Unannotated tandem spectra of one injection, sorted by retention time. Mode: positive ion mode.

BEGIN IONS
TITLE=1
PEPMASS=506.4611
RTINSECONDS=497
55.9548 11
112.0275 10
135.1202 9
156.1793 8
182.1131 9
200.0083 8
200.1994 86
201.2009 21
228.2310 100
229.2350 18
256.2742 9
275.1237 8
325.6672 10
327.2282 8
333.2774 8
356.3163 8
396.2063 8
464.8098 8
END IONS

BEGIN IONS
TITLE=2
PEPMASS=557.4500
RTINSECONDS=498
210.0754 8
245.1594 8
254.1659 8
254.7513 8
256.2678 10
288.9203 10
341.2474 10
369.3104 9
378.2865 100
378.7909 26
379.2560 9
379.2856 13
382.7939 8
387.7285 9
397.7915 9
410.7401 10
461.8130 10
469.2241 8
END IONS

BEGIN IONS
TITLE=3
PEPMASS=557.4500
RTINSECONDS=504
105.1128 4
236.1579 3
245.1583 4
254.1550 3
284.0800 4
341.3064 4
376.7573 4
378.2877 100
378.7911 41
379.2885 12
379.4122 4
380.7888 6
382.2798 4
385.2574 4
387.7968 3
415.2712 3
468.3416 3
555.3712 4
END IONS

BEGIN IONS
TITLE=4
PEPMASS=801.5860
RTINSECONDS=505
129.1218 16
184.0730 100
185.0766 23
295.2948 17
341.2342 23
359.2429 17
397.2544 31
405.2917 23
406.2951 20
441.2878 23
441.3422 24
443.2701 92
444.2697 36
445.2636 19
657.5797 20
663.5500 18
664.5254 23
733.5316 17
END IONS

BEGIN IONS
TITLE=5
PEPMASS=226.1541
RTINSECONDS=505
97.1008 33
97.9926 24
98.9742 28
99.1260 11
130.9998 100
143.9937 22
159.0910 23
190.1337 32
207.0537 30
212.1301 41
221.1433 40
END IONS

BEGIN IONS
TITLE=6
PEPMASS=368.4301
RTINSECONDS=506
143.0835 83
157.0980 86
159.9844 84
165.8342 67
178.0008 72
196.0064 100
214.0116 53
243.0077 60
257.0806 66
264.2608 53
265.2640 36
268.2559 64
295.1821 55
300.8302 52
319.8361 66
324.3229 76
327.1804 55
365.8407 43
END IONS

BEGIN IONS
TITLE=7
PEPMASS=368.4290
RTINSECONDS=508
96.0882 15
105.0905 11
143.0907 10
156.0950 9
158.1118 14
168.9737 10
172.9788 11
177.9916 18
186.8081 10
197.0073 11
212.0666 11
236.2528 12
261.1210 10
306.1907 15
307.0997 11
351.1843 11
366.2517 10
368.4254 100
END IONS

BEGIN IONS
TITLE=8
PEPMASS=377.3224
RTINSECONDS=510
125.0635 35
136.9390 32
144.1005 39
157.1004 100
159.1154 44
171.1108 31
178.9385 37
197.1329 31
205.0895 37
207.0653 40
211.1494 32
237.1371 33
291.8495 41
325.8614 40
339.2043 33
375.2474 40
375.2979 33
377.3228 48
END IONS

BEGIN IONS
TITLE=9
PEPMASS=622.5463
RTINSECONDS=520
133.1028 35
170.8638 33
172.0358 46
184.0834 44
207.1370 29
237.2261 32
263.2144 31
293.2922 30
325.2802 33
336.2146 30
344.3178 100
345.3233 33
405.3330 31
407.3095 39
619.8725 50
620.5701 31
620.8979 30
620.9327 37
END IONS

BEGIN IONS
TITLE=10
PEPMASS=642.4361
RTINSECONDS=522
109.1041 40
166.0983 43
175.1490 47
262.8274 42
270.1228 46
283.2630 46
284.2869 44
337.1053 46
431.3166 40
502.2682 42
578.5100 43
624.5065 40
625.4988 42
638.4932 62
639.3140 43
639.3929 46
639.4965 58
640.5110 100
END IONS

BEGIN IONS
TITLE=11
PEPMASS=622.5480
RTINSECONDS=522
117.0919 20
181.1243 22
197.0968 20
226.9589 31
233.1542 23
255.1615 21
277.1533 22
284.3017 21
293.1527 20
293.2617 25
345.3190 27
362.1451 20
362.1980 29
421.3088 24
497.7496 21
603.3947 22
620.4116 100
620.9189 73
END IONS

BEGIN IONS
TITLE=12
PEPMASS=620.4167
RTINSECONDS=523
165.0822 100
178.1228 76
287.1223 75
288.9147 95
376.2078 69
395.1231 69
397.7368 71
409.7499 69
438.9296 76
451.7563 80
484.9861 69
490.3182 83
547.9349 75
553.2506 81
558.7142 71
590.4106 71
605.3456 69
617.5821 88
END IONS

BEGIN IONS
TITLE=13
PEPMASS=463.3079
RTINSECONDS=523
121.1073 73
135.1182 64
151.0743 64
179.0052 56
184.0807 73
195.1192 66
252.2469 53
278.2773 57
305.8916 51
351.1683 69
352.1693 100
359.1886 67
375.2401 66
385.3477 61
400.2954 50
403.3574 61
423.3288 51
449.4554 59
END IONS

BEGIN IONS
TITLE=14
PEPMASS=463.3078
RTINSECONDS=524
112.1162 46
159.9983 34
239.0525 36
242.9181 36
290.1400 46
294.3186 45
296.7223 49
328.3295 38
329.2383 57
343.3199 38
347.2560 49
351.1714 100
352.2030 54
353.1879 58
403.2737 40
425.3438 38
443.1486 45
461.2340 48
END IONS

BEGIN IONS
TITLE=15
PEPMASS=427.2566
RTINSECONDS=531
164.9836 75
176.1878 39
178.9980 50
180.9817 62
181.9786 68
194.9964 100
195.9935 76
196.9754 63
197.0078 95
198.9892 48
214.0107 56
214.9871 39
228.9993 86
230.9923 42
263.0558 39
265.0760 99
266.0836 42
329.2349 47
END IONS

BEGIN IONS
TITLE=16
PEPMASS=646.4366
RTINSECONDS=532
101.0945 12
104.1074 12
223.0967 19
256.2564 11
298.1638 16
320.1529 11
324.2325 12
344.3240 12
360.2486 17
367.1978 11
492.4736 14
538.5255 12
565.3693 13
582.5468 14
586.4047 23
644.4096 60
644.5815 89
646.4332 100
END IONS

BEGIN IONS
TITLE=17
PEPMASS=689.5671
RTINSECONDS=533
184.0701 24
203.1549 11
253.0092 12
264.2674 15
280.2321 13
294.2780 16
295.2786 11
359.2370 15
363.2593 16
364.3519 12
388.2017 16
401.7698 12
516.5030 34
534.4529 12
534.5251 100
535.5275 33
614.4731 16
687.5642 13
END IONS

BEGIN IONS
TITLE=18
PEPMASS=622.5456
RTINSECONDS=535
104.1054 59
129.1002 86
153.0465 62
207.1117 56
235.1294 100
247.1309 77
270.1919 58
282.2869 51
308.8982 60
342.2967 53
352.2296 56
352.2707 52
383.3231 78
548.2432 51
620.3940 55
620.5086 56
620.9142 51
620.9539 55
END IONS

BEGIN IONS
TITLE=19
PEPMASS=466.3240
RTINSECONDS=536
102.0929 34
113.1276 31
159.1144 29
172.0912 31
213.2251 29
219.1877 45
228.1287 37
240.0352 32
329.2483 48
332.9488 31
339.8691 28
341.1794 26
427.2629 28
430.2570 27
448.3907 31
463.3286 37
464.3492 28
466.3197 100
END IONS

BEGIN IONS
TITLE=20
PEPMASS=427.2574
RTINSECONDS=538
164.9882 49
179.0010 34
180.9804 100
194.9935 35
196.9747 45
199.0173 32
210.9921 31
216.9902 33
226.9462 33
228.9994 39
230.9959 49
247.0588 46
265.0725 49
266.0709 42
280.0922 42
281.0752 45
297.0722 40
427.2523 76
END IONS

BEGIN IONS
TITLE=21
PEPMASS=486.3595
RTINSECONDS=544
123.0366 14
187.1044 16
221.0310 14
229.2285 14
282.9046 14
283.2526 14
335.2596 14
341.1485 16
374.2287 55
374.2809 15
375.3052 12
429.2614 12
437.8173 12
438.1794 16
461.3006 14
483.3356 16
484.4630 27
486.3553 100
END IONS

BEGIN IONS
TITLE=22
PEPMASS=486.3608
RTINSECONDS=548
148.0752 6
153.0882 5
158.9635 7
196.0012 7
201.2062 6
240.9199 7
244.1008 7
249.1452 6
262.1031 23
289.9945 6
354.9558 6
374.2286 53
375.2326 34
417.2894 5
448.0654 5
468.3857 7
484.4699 5
486.3539 100
END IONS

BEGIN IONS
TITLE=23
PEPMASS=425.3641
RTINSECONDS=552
107.0878 9
112.9538 14
121.0416 12
121.0985 10
124.9946 11
125.0591 9
127.0779 10
184.0645 10
184.2210 11
213.0003 10
215.1421 14
230.2054 10
237.1096 11
240.9195 9
295.1993 12
382.2226 9
423.4918 9
425.3598 100
END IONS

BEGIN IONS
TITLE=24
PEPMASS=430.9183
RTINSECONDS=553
95.0829 36
145.0986 34
153.0510 34
158.9610 100
159.1113 33
161.0944 34
170.1003 39
175.9817 33
189.1697 34
199.1432 39
203.1289 31
226.9456 39
251.1266 35
275.2660 34
300.8820 35
367.1926 34
372.1870 32
384.3292 37
END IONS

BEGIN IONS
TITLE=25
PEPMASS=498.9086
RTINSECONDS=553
107.0858 23
122.9815 15
134.0936 18
158.9615 68
195.0969 18
212.2317 15
226.9514 100
230.9272 18
240.2663 25
284.2948 18
303.2327 18
313.2895 18
339.1568 18
426.4682 19
437.3058 16
485.4590 17
494.7143 14
497.3323 14
END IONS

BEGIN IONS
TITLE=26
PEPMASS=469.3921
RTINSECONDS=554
109.0666 100
169.1548 94
172.1193 59
230.9272 72
268.9569 72
269.2505 70
277.2495 73
338.3369 81
367.2002 53
385.2422 55
390.4047 72
402.6665 69
403.8167 48
405.9819 50
431.3122 55
453.2370 78
461.9890 64
467.5271 70
END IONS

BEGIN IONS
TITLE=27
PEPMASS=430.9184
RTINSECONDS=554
134.0959 33
136.9391 39
137.1324 36
142.8862 31
158.9616 100
179.1382 28
183.9431 41
184.0672 30
226.9487 33
226.9877 30
229.0751 28
243.1970 28
316.7739 32
345.2350 30
375.2053 42
411.3658 41
429.3653 31
429.4018 32
END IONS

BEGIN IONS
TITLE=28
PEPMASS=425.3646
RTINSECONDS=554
100.1107 94
110.1014 84
133.0339 100
161.1272 59
162.9527 94
173.0939 82
184.0807 90
212.1275 10
220.9404 69
293.1219 92
306.9151 84
319.9465 94
344.2674 100
367.1354 31
393.2630 80
410.2330 57
411.3618 63
422.3625 90
END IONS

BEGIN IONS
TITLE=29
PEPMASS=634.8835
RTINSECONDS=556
104.1081 24
107.0859 18
108.9193 22
119.0847 19
158.9614 41
207.9997 20
226.9494 100
229.2319 17
243.2314 20
312.3295 19
362.9255 17
450.4006 20
461.1263 19
572.8124 21
575.4144 19
631.4365 25
631.4948 23
632.5619 26
END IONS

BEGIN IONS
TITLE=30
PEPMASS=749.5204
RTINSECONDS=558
48.9664 32
137.0977 30
141.0687 28
173.1361 31
175.1456 46
183.1135 51
184.0743 94
185.0971 29
241.1732 28
280.1821 30
289.2064 28
325.2808 34
387.2882 41
563.5412 28
583.4217 34
605.4021 100
606.3903 30
746.4890 28
END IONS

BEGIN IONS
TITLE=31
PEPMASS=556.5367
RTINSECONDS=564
83.9920 3
122.0823 3
283.0162 3
283.2627 41
284.2675 10
311.2934 100
312.2963 30
313.2958 6
554.5424 3
END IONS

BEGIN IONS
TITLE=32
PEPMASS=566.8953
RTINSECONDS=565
111.0805 18
131.0843 17
135.1136 19
158.9635 60
171.1136 19
193.0853 19
226.2692 18
226.9513 100
256.2375 19
283.2629 59
284.2904 24
285.2994 43
287.1493 20
309.2810 21
311.2880 34
312.3188 18
339.3585 20
526.3214 18
END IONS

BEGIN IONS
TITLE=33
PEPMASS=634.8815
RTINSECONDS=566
47.9033 16
103.8970 14
109.1019 15
153.1249 14
158.9608 65
165.9650 16
184.0807 16
226.9485 100
238.1368 15
257.1637 17
275.2349 15
291.1875 15
311.2510 14
311.2952 18
313.2896 16
380.3585 17
383.3317 22
631.6010 17
END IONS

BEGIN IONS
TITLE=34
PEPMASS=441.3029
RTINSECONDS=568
125.1195 33
137.0582 34
163.1105 38
189.0198 28
198.0953 30
219.1786 30
237.1838 37
289.1385 33
303.1226 25
315.1511 52
316.1540 37
347.1565 24
361.2001 41
381.2171 24
406.3717 28
417.3548 29
423.4270 24
441.3004 100
END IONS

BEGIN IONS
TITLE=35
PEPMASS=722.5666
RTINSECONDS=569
119.0870 22
163.1490 49
164.1527 28
184.0754 64
210.1281 26
241.1922 46
258.2193 100
259.2216 30
276.2311 33
277.2380 39
380.3518 34
542.4938 33
543.4968 33
598.4978 24
704.5335 35
705.5283 29
719.5364 31
720.5470 43
END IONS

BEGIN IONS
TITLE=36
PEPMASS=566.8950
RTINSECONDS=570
117.0728 18
121.1011 24
125.0996 16
158.9642 24
226.9526 100
253.1961 19
256.2626 18
257.2633 17
278.1652 16
283.2838 16
285.3027 18
295.0841 17
309.2789 20
310.3158 29
341.3151 17
406.4362 17
436.6502 21
564.3338 16
END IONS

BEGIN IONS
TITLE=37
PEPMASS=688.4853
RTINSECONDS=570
111.1162 15
123.1133 16
143.0008 14
184.0711 31
185.0756 25
205.0988 15
251.0911 43
401.9655 15
512.4897 22
530.4980 34
531.4980 28
532.4908 15
546.5237 23
610.4636 17
628.4633 19
631.4197 34
686.4597 18
688.4810 100
END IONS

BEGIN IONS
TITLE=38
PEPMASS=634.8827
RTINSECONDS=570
87.8935 11
130.0121 11
141.0618 10
142.9413 9
158.9629 17
161.1403 10
226.9507 100
227.9529 10
278.2846 10
283.2612 16
294.9319 11
312.2950 15
321.9393 10
364.9257 9
469.1961 9
573.3992 9
574.5524 10
618.5826 9
END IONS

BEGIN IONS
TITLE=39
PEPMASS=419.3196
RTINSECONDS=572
120.9740 48
149.0230 100
162.1162 25
163.0749 41
205.0502 34
216.9288 21
240.9160 74
261.2534 17
301.1830 9
336.1679 12
354.1658 31
364.1962 30
387.4675 53
401.3155 36
417.2289 34
417.2693 36
417.3628 24
END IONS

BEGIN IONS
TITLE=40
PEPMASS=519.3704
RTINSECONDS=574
101.0524 17
193.1104 17
195.1028 16
201.0595 19
286.3043 18
295.1161 14
356.0847 15
363.1719 16
404.9013 17
405.3136 19
407.2424 100
407.8428 14
408.2413 27
409.2513 16
489.3855 15
516.4398 14
517.3804 24
517.4573 16
END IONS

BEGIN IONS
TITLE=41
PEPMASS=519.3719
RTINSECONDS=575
125.0971 5
125.1349 7
158.9610 6
247.9129 5
295.1107 11
311.9009 5
358.2610 5
407.2384 31
407.2957 6
446.4038 6
457.2691 5
463.3029 5
481.3708 6
485.3544 8
510.0052 6
517.2806 5
517.4650 7
519.3643 100
END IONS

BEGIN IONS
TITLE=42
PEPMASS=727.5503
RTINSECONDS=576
149.0983 31
156.0392 30
164.0056 31
184.0754 98
270.0739 31
321.3181 38
337.2625 31
339.1975 35
339.2900 100
365.3051 35
392.3058 43
462.3658 31
554.4960 48
555.4975 46
572.4982 99
573.5092 40
575.5039 47
588.5380 80
END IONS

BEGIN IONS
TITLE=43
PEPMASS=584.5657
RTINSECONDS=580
131.0867 7
137.1301 9
217.0749 7
226.9544 10
256.2606 33
257.1352 8
259.1228 7
284.2876 10
285.3027 8
298.2768 9
300.2903 12
302.2833 10
311.2986 16
519.3629 13
519.3948 7
520.3751 8
582.5380 10
584.5584 100
END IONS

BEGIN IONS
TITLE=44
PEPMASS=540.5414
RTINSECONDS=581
45.9267 5
95.0868 5
96.0882 6
122.9858 6
256.2635 70
257.2650 28
268.2135 5
274.2711 21
283.2614 28
284.2952 21
285.3037 7
302.3006 7
311.2938 60
312.2979 24
372.3556 5
487.8631 5
525.2946 5
540.5345 100
END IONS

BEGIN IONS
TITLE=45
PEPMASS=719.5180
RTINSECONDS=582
181.9984 18
184.0729 19
226.9502 16
233.2238 15
308.3069 14
325.2725 36
326.2772 19
339.2845 23
392.2898 14
564.4691 72
565.4772 29
575.5355 23
659.4772 15
660.4265 22
662.4501 100
663.4539 50
717.4850 55
717.5918 19
END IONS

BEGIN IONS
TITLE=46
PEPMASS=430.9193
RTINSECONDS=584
104.1080 15
136.0631 11
158.9629 100
176.9753 15
181.9953 15
194.9970 20
203.0978 15
226.9498 17
248.0599 12
261.1405 24
275.1573 12
291.1910 21
295.1482 13
303.2432 11
308.2093 18
360.2210 13
398.2923 17
428.3681 12
END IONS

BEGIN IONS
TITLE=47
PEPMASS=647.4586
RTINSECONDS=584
116.0697 30
157.1006 28
185.0751 28
239.1354 40
247.1648 35
303.7872 28
307.1139 30
390.3694 28
392.7348 31
463.9792 34
503.3742 29
517.3074 34
519.4951 28
551.2501 29
644.5033 54
644.5970 47
645.4935 60
647.4489 100
END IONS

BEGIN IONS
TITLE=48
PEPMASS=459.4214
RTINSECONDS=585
162.9426 18
183.0675 36
186.9414 21
215.1743 30
229.1053 18
246.1402 27
247.8720 21
256.2651 23
295.2097 45
333.1401 37
364.1500 26
403.2495 23
417.2239 25
443.3410 19
457.3070 33
457.3708 23
457.4006 18
459.4153 100
END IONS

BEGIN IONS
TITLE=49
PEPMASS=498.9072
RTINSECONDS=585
135.0534 16
152.1444 20
158.9631 49
160.9834 17
164.1176 17
182.8899 19
184.8885 15
201.1608 17
205.1409 15
226.9510 100
230.9302 17
235.0835 15
243.9420 19
252.8664 15
253.1321 18
325.1619 15
368.9556 16
497.2792 32
END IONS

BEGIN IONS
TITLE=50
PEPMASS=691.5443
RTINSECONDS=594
119.0913 26
156.0398 47
162.0266 48
226.2245 28
265.2840 35
292.1084 29
451.3173 26
518.3942 25
518.4929 78
536.5063 100
537.5079 68
538.5073 37
551.5015 50
553.4860 26
554.4963 31
638.4540 53
639.4526 31
688.4312 51
END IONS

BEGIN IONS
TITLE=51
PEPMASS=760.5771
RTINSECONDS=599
184.0705 45
184.0916 32
211.0919 26
226.9505 65
352.8939 45
354.9032 27
365.3058 33
367.3264 27
392.2888 49
420.8796 34
422.8813 31
427.2411 31
504.3094 27
556.8761 28
566.4074 29
616.5730 49
757.5931 28
760.5701 100
END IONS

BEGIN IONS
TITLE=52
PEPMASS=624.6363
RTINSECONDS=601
140.1581 14
158.9622 15
216.9217 21
226.9490 20
230.9302 19
236.0939 13
249.1354 15
311.2927 24
340.3548 40
341.3560 34
342.2885 15
342.3253 16
376.8560 14
376.8907 15
621.2832 13
621.4077 17
622.4150 14
624.6289 100
END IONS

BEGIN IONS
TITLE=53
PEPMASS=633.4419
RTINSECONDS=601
67.9904 5
151.0742 6
158.9627 8
167.1534 6
210.9472 6
226.9512 100
227.9572 9
303.1599 4
328.3269 7
331.1982 5
357.1433 5
362.9265 7
391.1792 5
430.9185 5
498.8987 5
521.2982 6
523.3288 5
631.4559 7
END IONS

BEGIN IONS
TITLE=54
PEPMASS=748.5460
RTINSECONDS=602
107.9747 59
121.1029 75
142.0837 54
177.1260 47
184.0720 100
226.9517 58
227.8065 48
287.0784 50
289.1208 49
336.9246 40
341.0164 42
387.3009 57
392.3051 48
408.3136 41
435.1374 44
554.4065 43
705.4663 42
746.6122 61
END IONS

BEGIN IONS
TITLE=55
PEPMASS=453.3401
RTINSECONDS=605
64.8861 14
91.9002 15
99.0468 16
143.0287 12
179.1008 15
181.1214 16
182.0112 16
187.0352 100
188.0442 13
281.7348 11
287.8976 11
295.1478 13
297.1982 11
301.2234 11
307.1518 14
319.2457 13
336.2325 14
385.1715 12
END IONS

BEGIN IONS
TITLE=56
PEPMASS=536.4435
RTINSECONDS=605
99.1240 23
105.0700 25
135.0059 25
171.1159 30
176.2112 24
177.1603 26
193.1155 26
226.9545 26
233.1234 29
241.1848 23
256.2639 100
261.2358 23
267.2079 35
269.2242 24
271.2710 24
284.2877 39
335.2849 23
371.2433 25
END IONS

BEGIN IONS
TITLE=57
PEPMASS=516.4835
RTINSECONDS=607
87.9121 56
95.0909 54
109.0995 53
120.9652 56
123.1144 55
145.0989 56
165.1693 62
260.2352 96
261.2379 52
267.0980 60
268.0252 66
280.2659 85
431.2799 60
460.4093 55
485.2714 56
499.4675 100
513.6773 60
514.3537 59
END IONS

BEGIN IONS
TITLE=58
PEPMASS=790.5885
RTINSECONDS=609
175.9554 19
184.0709 76
202.1069 22
232.9112 20
279.2602 20
284.9157 21
420.2479 24
430.9094 28
447.9054 17
570.3489 19
635.4291 22
653.9271 17
658.4086 69
659.4062 28
788.5364 30
788.6254 24
788.7420 24
790.5808 100
END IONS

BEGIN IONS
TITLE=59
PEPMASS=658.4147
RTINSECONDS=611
158.9618 13
184.8915 9
197.0804 8
226.9473 8
276.2740 8
277.9427 8
388.8625 9
500.4826 23
502.5068 12
503.4966 9
519.4877 14
520.5064 37
539.4516 14
595.5552 8
600.4828 9
656.5297 9
656.6212 100
658.4121 33
END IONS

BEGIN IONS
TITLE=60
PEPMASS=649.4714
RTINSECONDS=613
151.1478 7
167.0662 8
213.0778 14
226.9496 12
231.0938 7
329.0039 7
362.9330 7
366.9035 7
368.3090 7
535.3113 13
537.3461 8
556.8077 8
570.5109 7
589.4449 14
590.4478 13
647.4445 47
647.5551 10
649.4628 100
END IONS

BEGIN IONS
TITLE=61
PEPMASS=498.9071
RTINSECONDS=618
107.9665 16
158.9626 89
159.9706 16
176.9726 17
181.0815 14
211.1350 13
212.0493 18
215.1801 16
226.9497 100
235.0866 15
280.1350 19
295.0149 18
298.9223 15
378.8510 24
396.8288 15
431.8370 14
496.3127 14
496.4457 14
END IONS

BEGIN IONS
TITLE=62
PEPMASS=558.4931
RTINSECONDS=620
137.0533 28
157.0981 24
158.9659 29
183.0837 26
216.9184 30
226.9500 74
226.9878 24
241.2161 24
270.2765 23
311.2974 75
325.8869 22
356.8617 33
450.2780 23
481.2658 21
491.4420 24
555.3673 23
556.3474 21
558.4889 100
END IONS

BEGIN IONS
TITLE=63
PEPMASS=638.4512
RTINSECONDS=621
158.9615 10
225.0747 13
226.9514 26
262.2534 11
263.2553 9
280.2628 7
283.2930 6
312.3158 7
382.3752 12
544.7048 6
558.4847 100
558.5570 8
559.4898 52
560.4926 16
570.4897 7
571.5010 7
635.5782 10
635.6473 7
END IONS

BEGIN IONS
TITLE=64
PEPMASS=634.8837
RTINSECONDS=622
144.0586 5
152.9062 5
158.9633 16
160.9711 5
226.9517 100
227.9536 9
244.9563 5
264.1268 11
266.2732 6
279.1942 5
291.1712 5
294.9366 5
362.9311 10
430.9135 6
517.4485 6
546.3680 5
558.4813 18
570.4765 5
END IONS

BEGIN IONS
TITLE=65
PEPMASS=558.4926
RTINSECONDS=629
115.0754 5
181.0949 5
216.9162 6
219.1752 4
240.9227 4
252.2817 5
287.7158 4
305.2380 5
311.2936 8
380.1725 5
476.3999 4
526.3535 6
543.0388 5
555.3929 5
555.4416 6
556.1201 5
556.9246 5
558.4842 100
END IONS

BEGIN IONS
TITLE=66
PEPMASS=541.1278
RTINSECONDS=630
135.0080 61
205.0498 49
214.1107 67
226.9647 43
258.2174 46
264.2646 48
283.2621 52
284.2951 100
289.1683 44
291.1503 45
291.2691 44
306.2396 49
307.2150 55
311.2913 74
441.2036 44
452.2300 43
497.3769 55
539.5312 53
END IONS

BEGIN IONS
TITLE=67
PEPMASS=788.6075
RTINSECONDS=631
124.1180 22
144.0156 22
188.1565 22
226.9511 55
294.9812 22
362.9159 25
367.3141 24
385.0555 23
411.9031 23
532.4681 22
623.5234 22
773.5893 24
785.6021 33
785.6379 34
786.5103 83
786.6509 27
786.7153 28
788.6034 100
END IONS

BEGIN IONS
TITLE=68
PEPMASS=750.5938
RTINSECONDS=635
64.0606 65
109.1001 43
164.0038 50
169.0130 46
175.1335 60
181.9930 44
187.0587 45
226.9485 100
253.2054 43
257.1994 44
273.2574 52
414.2885 47
420.0449 45
547.4146 43
589.5562 68
616.5259 60
685.4418 59
747.5317 48
END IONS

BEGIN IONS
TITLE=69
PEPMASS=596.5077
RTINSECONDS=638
111.1143 13
124.0874 14
158.9584 12
182.7884 13
226.9497 18
283.2656 26
284.2707 12
293.8489 13
338.3401 53
339.3466 33
340.4048 17
349.2615 12
419.3326 14
443.4977 13
465.2071 11
594.3952 12
594.5799 81
596.5018 100
END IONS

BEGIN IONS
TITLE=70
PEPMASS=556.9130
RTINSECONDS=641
216.9208 31
218.9153 28
223.1716 31
225.1578 28
226.9517 28
227.9600 28
240.1302 33
273.1783 28
284.9079 30
329.6645 30
354.8972 33
430.9040 33
454.4538 36
553.8690 33
554.3325 74
554.8557 35
555.3635 30
556.9083 100
END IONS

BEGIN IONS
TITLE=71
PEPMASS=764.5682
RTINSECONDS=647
53.0074 28
91.0027 25
120.9696 26
121.1009 22
179.1758 22
218.9223 22
226.9503 100
279.1176 23
301.2277 22
308.2271 26
357.1439 23
362.9200 29
367.3114 23
379.2931 22
408.4671 23
498.9059 24
625.4918 28
723.3929 24
END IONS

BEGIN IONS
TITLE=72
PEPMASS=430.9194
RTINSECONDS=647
90.9780 17
158.9621 100
220.0891 12
221.8542 12
226.9511 36
237.1099 20
252.7496 9
255.1177 13
265.1317 16
279.1840 19
298.3623 19
305.1479 12
311.2865 13
329.1770 14
371.2173 14
375.3174 11
387.3066 12
429.2951 18
END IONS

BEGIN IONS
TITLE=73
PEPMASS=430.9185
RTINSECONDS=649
90.9743 15
149.1106 15
158.9638 100
217.0226 19
218.1932 21
226.9551 50
228.9522 18
233.0817 18
275.1545 16
289.2196 15
311.2914 28
312.3053 27
324.7753 20
333.6531 23
358.1635 19
360.1500 16
415.2728 15
429.2709 24
END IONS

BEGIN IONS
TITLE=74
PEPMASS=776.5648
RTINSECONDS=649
135.0006 35
164.0033 62
197.1838 44
226.9540 38
240.0996 38
305.2907 41
362.9205 73
385.2703 100
393.2875 40
441.2922 44
509.2694 36
519.3959 38
520.3710 46
635.5463 37
772.5583 48
773.5718 49
774.5563 52
774.5668 62
END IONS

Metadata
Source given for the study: Bryozoan and Tunicates
Acquired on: maXis
Preparation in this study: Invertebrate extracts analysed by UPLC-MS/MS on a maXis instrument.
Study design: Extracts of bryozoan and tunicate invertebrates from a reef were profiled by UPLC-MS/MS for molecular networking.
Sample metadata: material: invertebrate extract (bryozoan or tunicate); method: UPLC-MS/MS, maXis
Project: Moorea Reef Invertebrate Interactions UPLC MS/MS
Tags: SILAC, Yeast
MassIVE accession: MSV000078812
